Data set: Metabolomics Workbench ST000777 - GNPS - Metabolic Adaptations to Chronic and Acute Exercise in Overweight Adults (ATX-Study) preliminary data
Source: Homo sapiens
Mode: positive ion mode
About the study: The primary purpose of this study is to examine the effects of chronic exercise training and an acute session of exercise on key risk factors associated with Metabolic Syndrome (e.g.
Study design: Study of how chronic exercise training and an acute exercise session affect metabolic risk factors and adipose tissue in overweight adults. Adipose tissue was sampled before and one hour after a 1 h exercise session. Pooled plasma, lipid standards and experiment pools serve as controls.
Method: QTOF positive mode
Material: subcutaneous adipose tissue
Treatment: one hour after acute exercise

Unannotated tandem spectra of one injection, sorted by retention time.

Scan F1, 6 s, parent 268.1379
73.0304 [49], 87.0489 [4], 89.0627 [17], 126.0911 [10], 133.0877 [40]
195.1204 [100], 223.1187 [95], 251.1077 [22], 251.1961 [15]

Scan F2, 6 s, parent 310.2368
100.1137 [28], 101.0642 [43], 117.0174 [77], 181.0873 [57], 183.1906 [38]
249.9818 [67], 268.1392 [23], 293.1732 [73], 293.1913 [49], 293.2264 [73]
310.2341 [100]

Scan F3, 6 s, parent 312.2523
57.0711 [14], 73.0283 [23], 133.0882 [39], 177.1135 [13], 182.0919 [26]
183.1016 [87], 239.1496 [100], 249.1311 [30], 267.1422 [31], 295.1316 [8]
295.2370 [62]

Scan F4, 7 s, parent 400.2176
73.0322 [4], 88.1136 [3], 88.1203 [10], 257.9665 [8], 271.1550 [30]
338.9726 [9], 339.9790 [3], 383.2798 [64], 400.2220 [100]

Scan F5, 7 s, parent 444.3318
73.0316 [8], 175.9176 [9], 177.1164 [9], 217.9637 [29], 315.1814 [29]
427.2834 [7], 427.3099 [33], 427.3878 [5], 444.3279 [100]

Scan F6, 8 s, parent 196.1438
69.9576 [5], 73.0262 [92], 113.9461 [77], 151.0907 [43], 154.0866 [43]
154.9662 [100], 161.0757 [12], 179.0833 [95]

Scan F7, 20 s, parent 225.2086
60.0800 [4], 88.1086 [24], 102.1229 [100], 151.0475 [10], 179.0403 [11]
207.0329 [18]

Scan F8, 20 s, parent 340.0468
71.0352 [24], 73.0292 [13], 88.0583 [21], 124.0352 [7], 177.0340 [38]
179.0355 [100], 181.0276 [50], 196.0550 [8], 211.0799 [29], 232.0361 [12]
285.0403 [13], 287.0397 [32]

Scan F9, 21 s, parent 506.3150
112.8947 [100], 114.8937 [49], 136.9398 [33], 138.9333 [7], 210.8744 [6]
212.8697 [41], 234.9123 [30], 236.9142 [53], 268.8352 [92], 292.8709 [29]
308.8567 [66], 309.8481 [15], 309.8915 [11], 309.9089 [11], 310.8496 [67]
332.8947 [25], 334.6908 [4], 334.8857 [15], 342.1151 [15], 407.8222 [12]
407.8720 [8], 408.0417 [4], 408.1543 [8], 408.1871 [12], 408.7177 [4]
408.7950 [67], 424.7618 [34], 432.8338 [9], 464.9514 [18], 489.2629 [14]
489.2832 [9], 489.2988 [27]

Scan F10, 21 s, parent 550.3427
112.8949 [32], 114.8917 [43], 116.8907 [10], 270.8292 [34], 272.8228 [42]
286.7975 [9], 288.7986 [18], 292.8790 [12], 293.8745 [3], 294.8694 [100]
294.8896 [16], 296.8739 [40], 296.8853 [6], 303.9571 [16], 354.0938 [14]
393.9136 [4], 450.7983 [24], 452.8018 [92], 468.5724 [4], 468.7772 [20]
479.1862 [33], 490.1031 [4], 533.3002 [8], 533.3182 [49]

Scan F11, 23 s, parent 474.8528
112.8948 [17], 114.8936 [45], 136.9391 [28], 218.9457 [5], 234.9130 [10]
278.8937 [5], 292.8683 [19], 294.8687 [100], 294.9221 [32], 310.8451 [11]
316.9164 [12], 317.0228 [13], 376.9341 [59], 376.9741 [16], 377.0166 [9]
377.0440 [9], 377.1386 [13], 377.2063 [5], 392.8918 [10], 392.9169 [27]
414.9776 [7], 474.8559 [61]

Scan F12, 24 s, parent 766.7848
112.8968 [15], 136.9413 [8], 178.8704 [2], 218.9436 [9], 236.9161 [3]
276.8950 [4], 292.8723 [62], 308.8357 [5], 308.8523 [16], 316.9178 [18]
332.8947 [13], 374.8369 [7], 374.8752 [7], 390.8513 [10], 472.8441 [29]
472.8682 [2], 488.8258 [25], 488.8490 [10], 496.9164 [2], 530.8298 [2]
570.7229 [8], 570.7947 [4], 570.8298 [58], 570.8538 [4], 586.7813 [6]
586.8094 [24], 668.7783 [14], 668.8033 [35], 766.7822 [100]

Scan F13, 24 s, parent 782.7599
112.8986 [9], 234.9173 [14], 292.8700 [5], 292.8856 [25], 308.8514 [47]
316.9231 [11], 332.9016 [25], 390.8592 [11], 406.8238 [9], 488.8245 [44]
504.8111 [39], 586.8054 [67], 586.8251 [17], 602.7592 [27], 602.7994 [26]
610.8431 [29], 626.8165 [12], 684.7698 [18], 684.8425 [3], 782.7574 [100]

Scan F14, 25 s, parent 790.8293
136.9381 [9], 218.9431 [7], 234.9140 [23], 300.9523 [6], 316.9200 [38]
332.8951 [23], 398.9243 [7], 414.2092 [13], 414.2281 [8], 414.8970 [29]
415.2209 [30], 496.9033 [24], 512.7756 [3], 512.8711 [22], 528.8488 [6]
594.8764 [61], 610.8287 [6], 610.8501 [30], 626.8094 [2], 692.8251 [7]
692.8478 [24], 790.8284 [100]

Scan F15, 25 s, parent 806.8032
136.9390 [12], 218.9450 [12], 234.9177 [48], 316.9228 [46], 332.8950 [79]
414.8972 [46], 430.8767 [25], 468.7726 [4], 512.8770 [73], 528.7442 [3]
528.8437 [37], 530.8282 [4], 610.7443 [8], 610.8484 [100], 626.8228 [54]
708.7307 [4], 708.7420 [6], 708.8289 [28], 806.8049 [92]

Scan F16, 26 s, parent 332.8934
136.9401 [100], 176.8777 [4], 234.9171 [89], 332.8951 [42]

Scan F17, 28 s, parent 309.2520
57.0767 [2], 58.0721 [1], 81.0690 [2], 84.0856 [2], 112.8926 [6]
123.1178 [9], 144.9293 [4], 170.1105 [1], 170.1197 [2], 208.1701 [3]
209.1254 [4], 236.1641 [33], 292.2010 [14], 292.2292 [3], 309.2527 [100]

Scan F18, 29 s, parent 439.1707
341.1422 [7], 439.1727 [100]

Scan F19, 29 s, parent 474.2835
88.1137 [43], 414.2085 [13], 474.2827 [100]

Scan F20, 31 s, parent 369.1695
105.0682 [32], 112.9009 [14], 138.9352 [5], 352.2226 [25], 369.1653 [100]

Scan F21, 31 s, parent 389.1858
93.0697 [1], 105.0709 [34], 106.0736 [21], 107.0787 [5], 119.0502 [4]
121.0633 [10], 122.0695 [4], 123.0724 [5], 127.0385 [3], 147.0706 [2]
265.0892 [5], 269.1190 [2], 389.1863 [100]

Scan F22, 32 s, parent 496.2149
398.2315 [14], 414.1866 [4], 414.2169 [100], 496.2143 [19]

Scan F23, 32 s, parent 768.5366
376.2585 [100], 393.2861 [59], 751.5092 [12], 768.5367 [17]

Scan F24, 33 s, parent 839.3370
425.1334 [31], 453.1661 [100], 463.3639 [24], 464.3657 [19], 839.3344 [16]

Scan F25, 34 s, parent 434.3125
59.0633 [8], 119.0847 [7], 120.0900 [7], 121.0883 [2], 135.0804 [4]
136.0833 [2], 282.1496 [1], 283.1421 [3], 376.2558 [1], 389.1835 [2]
417.2189 [34], 434.3106 [100]

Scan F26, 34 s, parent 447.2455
59.0624 [6], 60.0838 [4], 105.0691 [10], 111.0384 [3], 129.0499 [2]
268.1232 [5], 364.9549 [6], 430.1966 [22], 447.2451 [100]

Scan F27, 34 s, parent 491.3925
116.1438 [21], 257.1637 [56], 409.1592 [100], 409.1871 [4], 425.1347 [3]
431.1404 [6], 431.1624 [9], 491.3986 [78]

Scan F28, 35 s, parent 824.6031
376.2565 [4], 409.1596 [46], 410.1653 [32], 414.2181 [11], 414.2348 [6]
437.1924 [85], 438.1977 [100], 449.2311 [5], 449.3488 [58], 449.3748 [3]

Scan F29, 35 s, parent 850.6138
376.2604 [12], 414.2072 [7], 415.2126 [5], 474.2177 [3], 475.3640 [100]
790.4570 [22], 850.6028 [10]

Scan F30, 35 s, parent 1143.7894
376.2577 [51], 393.2854 [100], 751.5103 [23], 768.5345 [91], 1143.7841 [35]

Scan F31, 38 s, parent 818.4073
105.0713 [3], 119.0869 [11], 281.1389 [4], 387.1803 [29], 404.2050 [12]
415.2108 [100], 432.2349 [48], 818.4020 [21]

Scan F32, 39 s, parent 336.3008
86.0975 [10], 102.1290 [18], 235.1803 [100], 336.2996 [5]

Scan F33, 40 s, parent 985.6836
235.1802 [100], 610.4302 [92], 985.6809 [21]

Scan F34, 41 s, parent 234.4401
58.0715 [8], 86.0958 [35], 111.0466 [14], 113.9498 [23], 113.9554 [8]
113.9847 [8], 131.9668 [18], 134.0977 [6], 137.0592 [6], 173.0829 [20]
174.0085 [10], 174.0165 [5], 174.1239 [3], 217.1072 [100], 217.1754 [11]

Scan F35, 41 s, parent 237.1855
58.0683 [1], 59.0711 [1], 86.0972 [15], 87.1006 [16], 88.1014 [1]
88.1077 [2], 98.9782 [1], 158.9953 [1], 195.1159 [1], 237.1852 [100]

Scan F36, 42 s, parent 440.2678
57.0726 [4], 71.0932 [10], 180.9811 [75], 198.9866 [4], 198.9962 [23]
311.1136 [8], 423.2482 [100], 440.2670 [12]

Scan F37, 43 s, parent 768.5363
376.2595 [100], 393.2845 [57], 453.1656 [3], 454.1728 [9], 751.5056 [10]
768.5348 [24]

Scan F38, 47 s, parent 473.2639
59.0641 [15], 394.8721 [2], 473.2598 [100]

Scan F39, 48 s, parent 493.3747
88.1131 [2], 89.1134 [1], 102.1288 [20], 308.1888 [2], 433.1372 [1]
476.2845 [1], 493.3728 [100]

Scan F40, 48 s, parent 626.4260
235.1814 [100], 529.3621 [5], 546.3812 [12], 626.4202 [22]
